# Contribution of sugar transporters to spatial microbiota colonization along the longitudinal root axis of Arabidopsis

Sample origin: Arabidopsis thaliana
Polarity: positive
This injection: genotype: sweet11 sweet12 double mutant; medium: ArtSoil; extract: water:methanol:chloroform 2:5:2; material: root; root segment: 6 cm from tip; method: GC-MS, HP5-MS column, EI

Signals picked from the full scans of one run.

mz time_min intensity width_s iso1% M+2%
176.1 5.15 8.9e4 1 19 10
146.1 5.15 6.1e4 2 - -
151.0 5.16 7.0e5 1 14 8
171.1 5.16 6.1e5 1 19 9
147.1 5.16 3.9e5 2 16 9
258.0 5.16 1.6e5 1 18 8
204.1 5.16 1.5e5 1 19 8
131.0 5.16 1.1e5 1 17 28
110.0 5.16 9.4e4 1 9 2
66.0 5.16 7.6e4 1 - -
192.0 5.16 5.0e4 1 20 9
135.0 5.16 5.0e4 1 19 -
162.0 5.16 4.1e4 1 13 6
166.0 5.16 3.9e4 1 13 6
186.1 5.16 3.8e4 1 21 10
94.6 5.16 3.8e4 1 - -
138.0 5.16 3.8e4 1 - -
137.0 5.16 3.7e4 1 - -
155.0 5.16 3.0e4 1 17 28
208.1 5.16 2.9e4 1 19 10
88.0 5.16 2.3e4 1 - -
64.0 5.16 1.9e4 1 - -
81.0 5.16 1.7e4 1 11 14
184.0 5.34 5.2e5 1 11 5
77.0 5.34 3.8e5 2 13 -
134.0 5.34 3.7e5 1 10 4
214.0 5.34 2.8e5 1 12 5
229.1 5.34 1.1e5 1 14 5
103.0 5.34 8.3e4 1 15 -
143.0 5.34 6.6e4 1 10 5
140.0 5.34 4.9e4 1 7 2
120.0 5.34 3.4e4 1 15 5
118.0 5.34 2.2e4 2 - -
76.1 5.34 2.2e4 2 - -
91.0 5.34 1.7e4 2 - -
90.0 5.34 1.6e4 1 - -
73.1 5.38 4.0e5 2 10 -
108.0 5.38 4.6e4 1 10 -
89.0 5.38 4.6e4 1 - -
80.0 5.38 2.7e4 1 - -
81.0 5.38 1.8e4 1 6 11
200.1 5.38 3.7e5 1 13 4
199.0 5.38 3.2e4 1 - -
88.1 5.38 3.1e4 1 - -
103.0 5.40 3.3e4 1 - -
66.1 5.40 2.0e4 1 - -
147.1 5.40 3.6e5 2 16 8
191.1 5.40 5.1e4 1 19 -
281.0 5.42 1.0e5 1 27 18
133.0 5.42 1.8e4 3 - -
207.0 5.42 1.7e4 2 21 14
221.1 5.42 2.6e5 1 23 13
263.1 5.42 7.0e4 1 26 27
205.0 5.42 2.5e4 1 21 -
175.0 5.42 1.8e4 1 19 24
262.1 5.42 1.6e4 1 - -
113.0 5.58 3.6e4 1 11 -
281.0 5.64 7.5e4 1 30 17
104.0 5.68 2.5e4 1 14 -
89.0 5.68 2.4e4 1 14 -
74.1 5.68 2.1e4 2 - -
119.0 5.68 1.7e4 1 14 5
102.1 5.82 5.1e4 3 - -
147.1 5.84 3.4e5 2 16 8
132.1 5.84 2.4e4 1 - -
163.0 5.84 1.8e4 1 16 10
89.0 5.84 1.8e4 1 13 -
131.1 5.88 5.5e4 1 - -
166.1 5.95 3.2e4 1 - -
152.0 5.95 2.1e5 1 13 5
167.1 5.95 2.7e4 1 19 4
73.1 5.97 2.6e5 2 9 -
191.0 5.97 3.8e4 1 21 -
207.0 5.98 7.2e5 1 21 13
295.1 5.98 2.3e5 1 31 18
279.1 5.98 2.8e4 1 28 22
151.0 6.14 1.8e4 1 13 6
207.0 6.17 6.5e5 1 20 12
73.1 6.17 2.5e5 2 9 -
295.1 6.17 1.9e5 1 29 17
191.0 6.17 3.6e4 1 18 -
279.1 6.17 2.3e4 1 29 20
199.0 6.18 6.2e4 1 12 5
184.0 6.18 5.1e4 2 13 4
110.0 6.18 1.9e4 2 5 -
73.1 6.22 1.7e5 2 - -
190.1 6.22 5.1e4 1 - -
66.1 6.22 1.8e4 2 - -
147.1 6.22 2.8e5 2 16 9
117.1 6.22 1.8e5 1 12 5
191.1 6.22 5.0e4 1 23 9
219.1 6.22 2.0e4 1 18 12
133.0 6.22 1.6e4 1 - -
173.1 6.32 2.8e4 1 15 5
177.0 6.37 2.1e4 1 - -
205.1 6.37 1.7e4 1 21 -
201.1 6.63 5.4e4 1 17 5
244.0 6.67 2.2e4 1 15 9
116.1 6.69 1.8e5 1 12 5
225.0 6.86 3.7e4 2 23 13
240.0 6.86 3.6e4 2 19 10
155.0 6.86 3.2e4 2 14 8
332.1 6.86 2.5e4 1 28 12
278.1 6.86 1.9e4 1 26 12
221.1 6.86 1.8e4 2 27 17
102.1 6.87 4.0e4 1 - -
154.1 6.88 4.1e4 1 - -
97.1 6.88 3.9e4 1 10 6
83.1 6.88 3.8e4 1 11 4
87.1 6.88 2.1e4 2 - -
139.1 6.88 1.6e4 1 - -
169.1 6.88 4.3e4 1 12 -
281.0 6.92 2.5e4 1 27 17
169.1 6.95 4.4e4 1 11 -
154.1 6.95 3.9e4 1 12 -
83.1 6.95 3.9e4 2 - -
97.1 6.95 3.5e4 1 14 -
87.1 6.95 1.9e4 2 - -
139.1 6.95 1.6e4 1 18 -
84.1 6.99 7.1e4 2 7 -
183.1 6.99 3.6e4 2 - -
142.1 6.99 2.0e4 2 - -
211.1 6.99 1.8e4 1 - -
265.1 7.00 5.5e4 2 18 6
226.1 7.00 4.0e4 1 14 6
147.1 7.01 2.0e5 2 16 9
73.1 7.01 1.4e5 2 10 -
225.0 7.04 1.9e4 1 - -
152.0 7.08 6.3e4 1 13 5
167.1 7.08 2.2e4 1 17 -
147.1 7.13 4.1e6 2 18 9
73.1 7.13 2.3e6 2 11 10
133.0 7.13 1.4e6 2 16 8
220.1 7.13 1.2e6 1 18 9
235.1 7.13 1.1e6 1 20 9
146.1 7.13 6.2e5 1 - -
160.0 7.13 3.8e5 1 15 24
86.0 7.13 3.2e5 2 13 15
72.1 7.13 2.7e5 2 - -
100.0 7.13 2.5e5 2 12 21
131.0 7.13 2.5e5 2 - -
89.0 7.13 2.4e5 2 9 5
103.0 7.13 2.0e5 2 14 14
205.1 7.13 1.9e5 1 19 10
190.1 7.13 1.7e5 2 20 9
174.0 7.13 1.2e5 2 - -
117.0 7.13 9.1e4 2 - -
132.0 7.13 8.7e4 2 - -
119.0 7.13 7.8e4 2 15 8
163.0 7.13 7.4e4 2 - -
70.0 7.13 6.1e4 2 - -
130.0 7.13 5.3e4 2 - -
115.0 7.13 4.3e4 2 - -
66.0 7.13 3.4e4 2 - -
118.0 7.13 3.4e4 2 - -
116.0 7.13 2.9e4 2 - -
175.0 7.13 2.9e4 2 - -
61.0 7.13 2.5e4 2 7 -
144.0 7.13 2.3e4 2 - -
71.1 7.13 2.1e4 2 - -
188.0 7.13 1.7e4 1 - -
158.0 7.13 1.6e4 1 - -
176.0 7.13 1.6e4 2 - -
164.0 7.13 1.6e4 2 - -
355.1 7.16 4.5e4 1 35 24
267.0 7.16 3.6e4 1 25 17
155.0 7.16 5.5e4 1 15 8
86.1 7.28 1.6e4 2 11 -
187.1 7.39 1.7e4 1 17 7
281.0 7.52 2.2e5 1 28 18
147.0 7.52 1.8e5 2 16 8
73.1 7.52 8.3e4 2 10 -
369.1 7.52 8.1e4 1 39 25
207.0 7.52 2.3e4 2 22 13
265.0 7.52 2.2e4 1 30 29
241.0 7.56 1.1e5 1 18 9
132.1 7.68 4.2e5 1 12 -
73.1 7.68 2.7e5 2 11 -
89.0 7.68 5.3e4 1 11 7
211.0 7.69 2.2e4 1 15 8
229.0 7.92 2.9e4 2 - -
228.1 7.92 2.3e5 1 14 5
73.1 7.92 1.7e5 2 9 -
184.0 7.92 1.1e5 1 11 4
134.0 7.92 7.7e4 2 11 20
110.0 7.92 6.0e4 2 4 -
281.0 7.96 1.2e5 1 27 17
369.1 7.96 4.2e4 1 36 23
144.1 7.99 1.0e5 1 14 7
218.1 7.99 2.3e4 1 25 11
211.0 8.10 2.6e4 2 18 10
207.0 8.16 1.8e4 1 22 15
147.1 8.16 1.8e5 2 17 8
281.0 8.16 1.5e5 1 28 18
73.1 8.16 6.2e4 2 12 -
369.1 8.16 4.8e4 2 38 24
171.1 8.17 4.6e4 2 17 14
189.1 8.17 3.8e4 1 18 -
73.1 8.28 8.0e4 2 10 -
117.1 8.28 4.3e4 2 15 11
